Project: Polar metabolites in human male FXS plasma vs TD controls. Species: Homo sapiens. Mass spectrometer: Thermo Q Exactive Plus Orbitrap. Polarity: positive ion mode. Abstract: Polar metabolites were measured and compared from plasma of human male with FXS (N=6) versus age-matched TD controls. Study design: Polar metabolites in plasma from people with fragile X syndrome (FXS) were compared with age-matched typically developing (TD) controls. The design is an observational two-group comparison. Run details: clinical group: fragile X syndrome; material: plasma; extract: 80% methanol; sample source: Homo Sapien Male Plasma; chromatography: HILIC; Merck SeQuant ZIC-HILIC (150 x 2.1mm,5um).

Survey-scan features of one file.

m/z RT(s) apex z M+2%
88.076 424 8.7e6 1 -
104.107 425 5.7e6 - -
162.112 426 8.0e8 1 1
129.102 426 1.4e6 - -
86.097 426 1.3e6 - -
103.039 426 1.2e6 - -
100.112 426 5.9e5 - -
212.999 426 4.7e5 - -
160.133 428 1.5e7 1 10
146.117 428 1.4e7 1 -
163.109 428 2.9e6 1 4
102.092 428 2.1e6 - -
111.092 428 9.5e5 - -
105.102 429 6.0e6 - -
162.106 429 3.7e6 - -
162.089 429 7.9e5 - -
134.081 431 4.8e5 - -
74.097 432 5.6e6 - -
175.108 432 2.8e6 1 -
169.035 432 5.1e5 - -
144.102 433 2.7e6 1 -
126.103 433 1.0e6 - -
111.092 433 9.9e5 - -
162.127 433 5.4e5 - -
104.071 436 2.9e6 1 -
88.076 438 6.1e6 - -
194.102 439 3.1e6 1 2
130.159 439 8.2e5 - -
115.123 439 6.1e5 - -
118.086 441 1.8e7 - -
74.097 441 6.1e6 - -
116.071 441 1.8e6 - -
140.118 441 1.3e6 - -
147.113 441 6.8e5 1 -
123.055 442 4.4e6 - -
104.107 442 4.2e6 - -
113.107 442 3.0e6 - -
259.092 442 4.8e5 - -
191.102 443 2.1e6 1 -
168.069 443 1.1e6 - -
276.144 443 9.3e5 1 -
252.144 443 7.8e5 - -
212.095 445 3.5e7 1 5
168.076 445 5.1e5 - -
90.055 451 1.4e6 - -
158.154 451 5.9e5 1 -
105.102 452 1.4e6 - -
140.118 453 1.2e6 - -
136.062 455 7.2e6 1 -
90.055 455 1.5e6 1 -
189.123 455 7.7e5 1 -
269.107 456 9.4e5 - -
90.092 456 7.9e5 - -
74.097 458 5.3e6 - -
123.055 458 4.2e6 - -
124.087 458 2.0e6 - -
174.087 458 5.5e5 1 -
205.082 459 6.0e6 1 -
235.092 461 2.1e6 1 -
122.081 463 9.4e6 1 21
140.118 463 2.0e6 - -
127.087 465 1.6e6 1 -
83.061 465 1.5e6 - -
95.061 465 1.5e6 - -
227.063 465 7.4e5 - -
156.042 465 6.4e5 - -
120.066 466 1.4e7 1 -
74.061 466 3.7e6 1 -
102.055 466 3.5e6 - -
126.103 466 1.7e6 1 -
72.081 466 1.7e6 - -
105.102 468 9.5e6 1 -
140.118 468 2.4e6 1 -
250.050 468 2.4e6 - -
87.092 468 2.3e6 - -
141.102 468 1.1e6 - -
195.113 468 9.5e5 - -
212.139 468 8.2e5 1 -
230.150 468 8.0e5 - -
213.123 468 7.6e5 - -
250.093 468 6.4e5 - -
194.128 468 5.8e5 - -
231.134 468 4.8e5 - -
88.076 469 1.1e7 1 -
95.061 469 2.2e6 1 -
114.066 469 1.8e6 - -
127.087 469 1.6e6 1 -
152.118 469 9.5e5 - -
70.066 469 5.7e5 - -
156.077 471 1.2e8 1 -
110.071 471 4.0e7 1 -
132.066 471 6.2e6 - -
162.097 471 5.1e6 - -
104.118 471 4.2e6 - -
83.061 471 2.2e6 - -
72.081 471 1.8e6 - -
157.074 471 1.4e6 - -
93.045 471 1.4e6 - -
115.088 471 1.3e6 - -
106.086 472 6.6e6 1 -
178.058 472 5.5e6 1 -
138.102 472 2.8e6 - -
87.092 472 2.7e6 - -
112.087 472 1.2e6 - -
220.108 472 7.8e5 - -
202.097 472 7.7e5 - -
81.045 472 4.8e5 - -
74.097 473 5.5e6 - -
111.055 473 5.0e6 1 -
166.097 473 1.0e6 - -
203.175 473 9.9e5 - -
144.113 473 5.3e5 - -
132.061 475 6.7e5 - -
86.060 476 1.6e6 - -
132.077 478 4.4e8 1 1
133.069 478 7.2e5 - -
263.146 478 5.5e5 - -
90.055 479 1.6e7 1 -
258.110 479 5.8e6 1 -
133.074 479 5.1e6 1 -
130.050 479 1.5e6 - -
114.066 481 1.4e7 1 -
113.107 481 5.4e6 1 -
136.048 481 3.5e6 1 -
154.058 481 2.3e6 - -
123.056 481 2.0e6 - -
280.091 481 1.4e6 - -
156.042 481 1.1e6 - -
132.070 481 1.0e6 - -
145.133 481 8.4e5 - -
343.164 481 6.8e5 - -
177.102 481 6.1e5 - -
116.107 481 5.7e5 - -
132.028 481 5.2e5 - -
170.032 482 1.3e6 - -
203.052 482 1.3e6 - -
152.022 482 6.6e5 - -
132.126 482 4.8e5 - -
129.066 483 2.4e7 1 1
234.077 483 5.4e6 1 6
84.045 483 5.0e6 - -
104.118 483 4.8e6 1 -
83.061 483 3.9e6 1 -
230.095 483 2.0e6 1 6
140.068 483 8.8e5 - -
252.077 483 8.0e5 - -
128.118 483 4.9e5 - -
133.080 485 9.4e6 - -
104.107 485 6.0e6 - -
101.071 485 8.7e5 - -
309.129 485 7.7e5 - -
84.045 486 2.2e7 - -
126.022 486 1.9e6 - -
127.087 486 1.5e6 - -
979.496 486 6.5e5 3 -
169.058 488 1.2e7 1 -
229.118 488 6.8e6 1 -
151.048 488 2.4e6 1 -
152.032 488 1.5e6 - -
217.129 488 9.2e5 - -
280.186 488 7.5e5 1 -
101.071 489 2.8e6 1 -
979.719 489 1.0e6 3 -
979.607 490 8.6e5 - -
114.103 490 6.9e5 - -
130.050 492 1.3e8 1 1
147.076 492 1.3e8 1 1
84.045 492 3.2e7 1 -
148.079 492 7.5e6 1 -
126.022 492 3.7e6 - -
171.076 492 3.1e6 1 -
148.073 492 1.0e6 - -
153.066 492 6.7e5 - -
980.164 492 5.7e5 1 -
131.053 493 7.2e6 1 -
101.071 493 3.0e6 1 -
146.081 493 7.9e5 - -
979.941 495 1.1e6 - -
365.105 496 8.4e5 1 -
128.071 496 5.3e5 - -
239.063 498 7.7e5 - -
177.087 500 5.4e6 1 -
133.061 500 2.2e6 1 -
314.095 500 8.5e5 - -
217.082 502 9.1e6 1 1
189.087 502 1.7e6 1 -
292.113 502 6.1e5 - -
477.113 502 5.2e5 - -
124.087 503 1.5e6 - -
132.065 505 2.3e6 - -
176.103 505 7.0e5 - -
346.020 505 5.2e5 - -
139.018 510 2.3e6 - -
102.054 510 6.9e5 - -
114.055 510 6.4e5 - -
488.074 510 5.5e5 2 -
991.618 510 5.1e5 2 -
331.044 512 2.8e8 1 2
661.081 512 4.1e7 1 5
372.071 512 1.9e7 1 2
496.063 512 1.2e7 2 -
349.055 512 6.3e6 1 2
335.037 512 6.3e6 1 -
826.099 512 2.8e6 2 -
991.118 512 2.3e6 1 20
287.055 512 2.2e6 1 -
73.453 512 2.1e6 - -
665.074 512 1.7e6 1 -
661.583 512 1.6e6 1 -
328.081 512 1.4e6 1 -
410.018 512 1.3e6 - -
73.274 512 9.4e5 - -
498.059 512 7.5e5 2 -
975.140 512 6.3e5 1 -
818.111 512 5.8e5 - -
73.452 512 5.3e5 - -
359.023 512 5.2e5 - -
214.518 512 5.0e5 - -
293.097 513 4.6e8 1 2
160.060 513 1.5e7 1 1
132.065 513 6.4e6 1 -
645.104 513 4.0e6 1 18
97.992 513 1.9e6 - -
247.092 513 1.7e6 1 -
350.018 513 1.4e6 2 -
515.036 513 9.2e5 2 -
226.026 513 8.9e5 - -
339.033 513 5.6e5 - -
171.959 513 5.4e5 - -
82.760 513 5.0e5 - -
315.067 515 1.5e7 1 14
102.054 515 7.7e5 - -
623.135 515 4.8e5 1 -
451.044 515 4.8e5 - -
293.111 516 1.8e6 - -
353.026 516 1.3e6 - -
371.074 517 1.3e6 - -
436.087 517 7.6e5 - -
106.050 519 1.7e6 - -
118.061 519 1.2e6 - -
102.055 519 6.1e5 - -
148.060 520 3.9e6 1 -
647.092 526 1.5e6 1 -
317.055 527 2.2e7 1 2
159.076 527 7.4e6 1 -
176.103 527 6.1e6 1 -
318.129 527 1.3e6 1 -
184.073 527 8.0e5 - -
113.071 527 7.7e5 - -
915.522 527 5.0e5 - -
355.011 529 1.2e6 1 55
966.440 529 7.1e5 - -
966.495 530 8.0e5 - -
315.079 532 1.5e7 1 -
132.077 532 1.1e7 - -
162.112 532 7.7e6 - -
74.097 532 6.6e6 - -
147.076 532 6.3e6 - -
88.076 532 4.8e6 - -
130.050 532 4.1e6 - -
347.016 532 2.2e6 1 -
116.071 532 2.2e6 - -
156.077 532 9.4e5 - -
129.066 532 7.6e5 - -
90.055 532 6.1e5 - -
966.830 532 5.4e5 - -
915.733 532 5.1e5 - -
966.383 533 5.4e5 3 -
123.055 534 3.3e6 - -
350.014 536 1.1e6 - -
346.009 537 1.1e6 - -
349.017 537 1.0e6 - -
132.077 540 2.6e6 - -
162.112 540 1.8e6 - -
105.102 542 6.4e6 - -
276.119 542 2.6e6 1 -
966.551 542 4.8e5 - -
88.076 543 8.3e6 - -
298.052 546 1.6e6 1 9
138.102 547 1.2e6 - -
114.066 547 6.7e5 - -
88.076 552 9.8e6 - -
114.103 553 5.5e5 - -
105.103 555 1.0e7 - -
241.031 557 3.3e6 1 9
263.013 559 7.2e5 - -
126.103 559 5.6e5 - -
104.119 560 2.1e6 1 -
105.103 565 1.1e7 - -
87.092 566 1.3e6 - -
88.076 568 1.1e7 - -
105.103 573 1.1e7 1 -
105.102 579 1.2e7 - -
88.076 581 1.2e7 1 -
74.097 581 6.6e6 - -
104.107 581 4.5e6 - -
70.066 581 4.8e5 - -
74.097 585 6.1e6 - -
88.076 586 1.1e7 - -
104.107 591 4.1e7 - -
471.006 591 4.9e5 - -
123.055 592 3.5e6 - -
104.107 595 4.7e7 1 -
105.110 595 2.8e6 1 -
317.056 595 1.4e6 1 -
162.112 612 6.1e5 - -
427.095 614 6.1e5 - -
175.144 622 1.1e6 - -
105.102 624 1.0e7 - -
104.118 630 1.3e6 - -
203.150 634 4.1e6 1 -
88.076 638 1.0e7 - -
74.097 641 5.9e6 - -
293.098 651 4.5e6 1 2
74.097 655 5.5e6 - -
105.102 661 7.3e6 - -
88.076 674 9.3e6 - -
105.103 677 1.0e7 - -
189.160 679 2.0e6 1 -
86.097 679 1.2e6 1 -
127.087 686 5.0e5 - -
116.071 687 5.5e6 1 -
70.066 687 8.8e5 1 -
133.097 689 5.3e6 1 -
88.076 690 1.1e7 - -
105.103 690 1.1e7 - -
115.087 690 2.2e6 - -
74.097 699 6.3e6 - -
127.087 700 4.9e5 - -
161.128 713 1.9e6 1 -
105.102 741 1.1e7 - -
127.087 750 5.5e5 - -
191.102 750 4.9e5 - -
84.081 751 4.1e6 1 -
147.113 752 1.1e7 1 1
130.086 752 8.2e6 1 -
123.055 752 4.1e6 - -
129.102 752 6.8e5 - -
127.087 765 5.1e5 - -
74.097 773 6.6e6 - -
105.102 776 1.0e7 - -
175.119 783 2.0e7 1 -
181.139 783 1.4e6 - -
74.097 786 7.0e6 - -
74.097 791 6.9e6 - -
74.097 803 5.8e6 - -
74.097 812 6.5e6 - -
189.134 812 6.9e5 - -
105.103 819 7.7e6 - -
127.087 820 5.1e5 - -
74.097 825 7.5e6 - -
105.103 836 8.8e6 - -
127.087 836 5.0e5 - -
88.076 851 9.2e6 - -
105.102 852 9.1e6 - -
88.076 870 1.0e7 - -
74.097 870 8.4e6 - -
127.087 870 4.9e5 - -
105.102 874 9.0e6 - -
127.087 886 5.5e5 - -
105.102 894 8.7e6 - -
127.087 903 4.8e5 - -
105.102 907 8.5e6 - -
105.102 931 8.5e6 - -
105.102 936 8.3e6 - -
105.102 948 8.6e6 - -
105.103 964 8.5e6 - -
74.097 964 8.5e6 - -
127.087 968 5.2e5 - -
88.076 973 1.0e7 - -
74.097 977 8.8e6 - -
88.076 987 1.0e7 - -
